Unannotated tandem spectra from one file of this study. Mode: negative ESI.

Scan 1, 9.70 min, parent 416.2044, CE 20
strong (>30%): 358.1984 416.2037
medium (5-30%): 75.0093 359.2014
weak (<5%): 199.0165 247.0382 340.1881

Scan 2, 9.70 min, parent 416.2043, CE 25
strong (>30%): 358.1984 416.2037
medium (5-30%): 75.0092 359.2018
weak (<5%): 199.0166

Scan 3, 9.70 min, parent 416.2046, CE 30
strong (>30%): 358.1984
medium (5-30%): 75.0092 359.2018 416.2038
weak (<5%): 199.0168

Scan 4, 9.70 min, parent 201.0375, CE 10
strong (>30%): 89.0239 201.0372
weak (<5%): 110.9693

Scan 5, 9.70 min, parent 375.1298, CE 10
strong (>30%): 375.1290
weak (<5%): 102.9563 238.9316 239.9025 306.9184 307.8554

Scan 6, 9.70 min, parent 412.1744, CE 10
strong (>30%): 412.1736
weak (<5%): 187.0973 353.1001

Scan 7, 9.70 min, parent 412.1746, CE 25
strong (>30%): 111.0816 187.0975
medium (5-30%): 188.1009 224.0692 412.1738
weak (<5%): 112.0847 122.9852 242.0799 353.1009

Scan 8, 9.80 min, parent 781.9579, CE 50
strong (>30%): 121.0292 242.0033
medium (5-30%): 165.0189 223.9926 243.0064 269.9981 295.9774 318.9670 334.9622 339.0160 364.9951 438.9638 517.0102 542.9903

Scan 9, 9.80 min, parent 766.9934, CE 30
strong (>30%): 390.9743
medium (5-30%): 121.0291 165.0189 364.9950 391.9777 574.9853 600.9644
weak (<5%): 355.0040 575.9886 601.9675

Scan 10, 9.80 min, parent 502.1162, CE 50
strong (>30%): 121.0292 234.1496 314.1064
medium (5-30%): 79.9570 165.0190 235.1531 315.1096
weak (<5%): 93.0341 122.0325

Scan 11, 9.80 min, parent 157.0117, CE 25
strong (>30%): 89.0242
weak (<5%): 57.9754 99.9256 128.9003 129.0041

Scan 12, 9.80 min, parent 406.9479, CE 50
strong (>30%): 242.0033
medium (5-30%): 223.9925 243.0064 269.9987 318.9675 354.9902
weak (<5%): 121.0291 194.9970 251.9877 257.9982 295.9782

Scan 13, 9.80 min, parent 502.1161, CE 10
strong (>30%): 165.0188 502.1144
medium (5-30%): 314.1061
weak (<5%): 166.0216 314.9128

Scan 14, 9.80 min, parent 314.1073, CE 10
strong (>30%): 314.1064
weak (<5%): 313.2382

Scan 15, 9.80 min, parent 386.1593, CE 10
strong (>30%): 386.1579
medium (5-30%): 297.9883 342.9754
weak (<5%): 194.9592 214.0482 236.9484 237.9520 254.9956 296.9841 298.9856 341.9734 368.9920

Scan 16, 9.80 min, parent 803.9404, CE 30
strong (>30%): 242.0032 269.9982 295.9774 339.9672 383.9568 390.9746
medium (5-30%): 121.0292 165.0190 223.9925 251.9874 257.9983 296.9807 340.9698 364.9948

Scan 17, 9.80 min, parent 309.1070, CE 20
strong (>30%): 145.0618 241.1191
medium (5-30%): 104.9540 242.1228 263.1010
weak (<5%): 127.0512 172.9405 174.9560 178.9202 178.9488 178.9940 197.1292 309.1072

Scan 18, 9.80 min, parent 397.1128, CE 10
strong (>30%): 397.1121
weak (<5%): 192.9278 328.9023 347.8454 347.8808 350.8890 379.1021

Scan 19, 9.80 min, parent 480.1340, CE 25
strong (>30%): 314.1064
medium (5-30%): 152.9956 165.0190 315.1098
weak (<5%): 121.0289 291.9828 396.9918

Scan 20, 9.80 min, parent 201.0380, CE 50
strong (>30%): 89.0244
medium (5-30%): 57.9755 99.9257
weak (<5%): 87.0085 172.8856

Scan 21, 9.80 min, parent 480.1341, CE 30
strong (>30%): 314.1064
medium (5-30%): 152.9954 165.0188 291.9828 315.1098
weak (<5%): 78.9585 121.0288 234.1493 288.9016

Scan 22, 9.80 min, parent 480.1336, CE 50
strong (>30%): 234.1496 314.1064
medium (5-30%): 78.9587 79.9569 121.0292 152.9954 235.1531 315.1096
weak (<5%): 93.0342 222.9291 266.0039

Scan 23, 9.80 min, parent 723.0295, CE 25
strong (>30%): 390.9744
medium (5-30%): 391.9777
weak (<5%): 364.9950

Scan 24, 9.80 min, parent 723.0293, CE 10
strong (>30%): 390.9741
medium (5-30%): 391.9775 557.0003

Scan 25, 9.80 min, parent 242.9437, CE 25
strong (>30%): 146.9612 174.9561
weak (<5%): 88.9878 118.9659 173.9258 175.9591

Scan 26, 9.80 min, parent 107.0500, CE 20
strong (>30%): 107.0499
weak (<5%): 106.0415 106.9434

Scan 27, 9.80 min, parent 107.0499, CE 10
strong (>30%): 107.0498
weak (<5%): 106.0410 106.9433

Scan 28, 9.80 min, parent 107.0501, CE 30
strong (>30%): 107.0499
weak (<5%): 92.0263

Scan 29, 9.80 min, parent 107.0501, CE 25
strong (>30%): 107.0499
weak (<5%): 106.0420 106.9433

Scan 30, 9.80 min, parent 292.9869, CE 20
strong (>30%): 89.0246 157.0117
medium (5-30%): 112.9856 156.8953 180.9119 224.9386
weak (<5%): 68.9957 90.0276 158.0146 178.9197 203.9032 219.8982 246.9201 264.9304

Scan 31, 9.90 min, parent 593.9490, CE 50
strong (>30%): 242.0033
medium (5-30%): 121.0292 223.9926 243.0064 269.9981 517.0100
weak (<5%): 209.9617 257.9981 295.9776 318.9672 334.9623 339.0159 364.9955

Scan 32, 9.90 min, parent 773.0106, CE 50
strong (>30%): 121.0290 371.0119
medium (5-30%): 165.0189 187.0007 265.0476 345.0328 372.0151 396.9914
weak (<5%): 161.0211

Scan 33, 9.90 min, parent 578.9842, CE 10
strong (>30%): 165.0188 390.9742 578.9825
medium (5-30%): 412.9653 430.9663
weak (<5%): 121.0287 166.0218 391.9772 413.9394

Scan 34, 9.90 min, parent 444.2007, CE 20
strong (>30%): 384.1787
medium (5-30%): 159.1019 178.9935 308.9508 385.1818
weak (<5%): 174.9550 308.8782 308.9062 347.8820 444.2003

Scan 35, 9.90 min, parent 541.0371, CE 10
strong (>30%): 353.0273 375.0094
medium (5-30%): 165.0187 354.0307 376.0130
weak (<5%): 541.0357

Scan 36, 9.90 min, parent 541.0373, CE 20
strong (>30%): 165.0190 353.0276
medium (5-30%): 121.0292 166.0223 354.0309 375.0101
weak (<5%): 376.0140

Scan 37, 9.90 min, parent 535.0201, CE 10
strong (>30%): 368.9922 535.0187
medium (5-30%): 369.9956

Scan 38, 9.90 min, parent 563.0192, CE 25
strong (>30%): 396.9913
medium (5-30%): 165.0189 371.0120 397.9947
weak (<5%): 121.0290 353.0019

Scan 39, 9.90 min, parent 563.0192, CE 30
strong (>30%): 371.0120 396.9913
medium (5-30%): 165.0190 397.9947
weak (<5%): 121.0292 187.0009 353.0018 355.0035 370.9655 372.0154

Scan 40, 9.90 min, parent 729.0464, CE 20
strong (>30%): 396.9914
medium (5-30%): 165.0190 353.0276 397.9948

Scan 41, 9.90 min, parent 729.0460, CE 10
strong (>30%): 353.0272 396.9910
medium (5-30%): 397.9943 563.0172
weak (<5%): 165.0187 354.0305

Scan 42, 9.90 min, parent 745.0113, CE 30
strong (>30%): 165.0189 390.9744
medium (5-30%): 121.0291 364.9951 391.9779 430.9667
weak (<5%): 166.0221 412.9648 431.9700

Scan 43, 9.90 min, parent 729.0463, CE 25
strong (>30%): 396.9913
medium (5-30%): 165.0190 353.0274 397.9948
weak (<5%): 121.0290

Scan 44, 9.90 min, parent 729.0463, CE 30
strong (>30%): 165.0189 396.9913
medium (5-30%): 121.0291 371.0120 397.9949
weak (<5%): 353.0274

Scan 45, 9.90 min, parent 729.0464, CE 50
strong (>30%): 121.0292 187.0009 371.0120
medium (5-30%): 161.0216 165.0190 265.0479 345.0328 372.0154 396.9911
weak (<5%): 122.0323 226.9937

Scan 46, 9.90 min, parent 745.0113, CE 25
strong (>30%): 165.0190 390.9744 430.9668
medium (5-30%): 121.0292 391.9779 412.9655 578.9817
weak (<5%): 166.0220 431.9699

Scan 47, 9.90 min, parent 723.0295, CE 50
strong (>30%): 339.0159 364.9951
medium (5-30%): 340.0193 365.9986
weak (<5%): 194.9972 220.9768 357.0140 390.9745

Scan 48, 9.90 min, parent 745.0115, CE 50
strong (>30%): 121.0291 339.0159 364.9951
medium (5-30%): 165.0190 340.0193 365.9985 390.9744
weak (<5%): 187.0007 194.9973 220.9768 501.0330

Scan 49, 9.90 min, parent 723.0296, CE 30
strong (>30%): 390.9744
medium (5-30%): 364.9950 391.9778

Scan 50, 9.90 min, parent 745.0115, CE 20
strong (>30%): 165.0190 390.9745 430.9668 578.9826
medium (5-30%): 121.0289 353.0275 391.9778 412.9653 431.9700 579.9851
weak (<5%): 166.0220

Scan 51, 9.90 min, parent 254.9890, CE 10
strong (>30%): 187.0008 254.9881
medium (5-30%): 210.9250
weak (<5%): 188.0041

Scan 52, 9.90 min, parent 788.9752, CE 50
strong (>30%): 121.0291 339.0159 364.9951
medium (5-30%): 165.0189 340.0192 365.9986 371.0119 390.9745
weak (<5%): 187.0007 194.9972 220.9770 404.9875 549.0065

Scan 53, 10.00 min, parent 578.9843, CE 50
strong (>30%): 339.0160 364.9952
medium (5-30%): 121.0292 340.0194 365.9988
weak (<5%): 165.0191 194.9972 220.9766 390.9745

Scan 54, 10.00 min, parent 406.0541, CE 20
strong (>30%): 358.0863 406.0532
medium (5-30%): 359.0895
weak (<5%): 278.1294 326.0965

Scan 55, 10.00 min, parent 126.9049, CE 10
strong (>30%): 126.9047
weak (<5%): 125.8728 126.0191 127.0144 127.0396 127.0508 127.0758 127.1123

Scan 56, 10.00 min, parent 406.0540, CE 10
strong (>30%): 406.0532
medium (5-30%): 358.0863
weak (<5%): 259.0859 338.9111 359.0897

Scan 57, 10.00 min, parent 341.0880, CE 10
strong (>30%): 341.0873
weak (<5%): 113.0237 146.9820 175.0241 204.9658 252.8289 272.9273 272.9541 273.0288 312.9133 313.8705 318.9065

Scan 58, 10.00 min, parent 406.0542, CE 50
strong (>30%): 208.0639 278.1297
medium (5-30%): 279.1331
weak (<5%): 79.9570 209.0672 233.0717 234.0796

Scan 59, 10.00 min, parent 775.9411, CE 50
strong (>30%): 242.0033
medium (5-30%): 121.0291 223.9926 243.0062 267.0243 311.0136 339.0161 355.0042 364.9953 429.9815 445.9772 446.9847 472.9642 496.9620

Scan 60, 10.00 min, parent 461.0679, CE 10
strong (>30%): 393.0797 461.0673
medium (5-30%): 324.9230 392.9656 394.0828 415.0622
weak (<5%): 324.8817 348.9393 392.9325 414.9476

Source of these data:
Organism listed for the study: Homo sapiens
Study: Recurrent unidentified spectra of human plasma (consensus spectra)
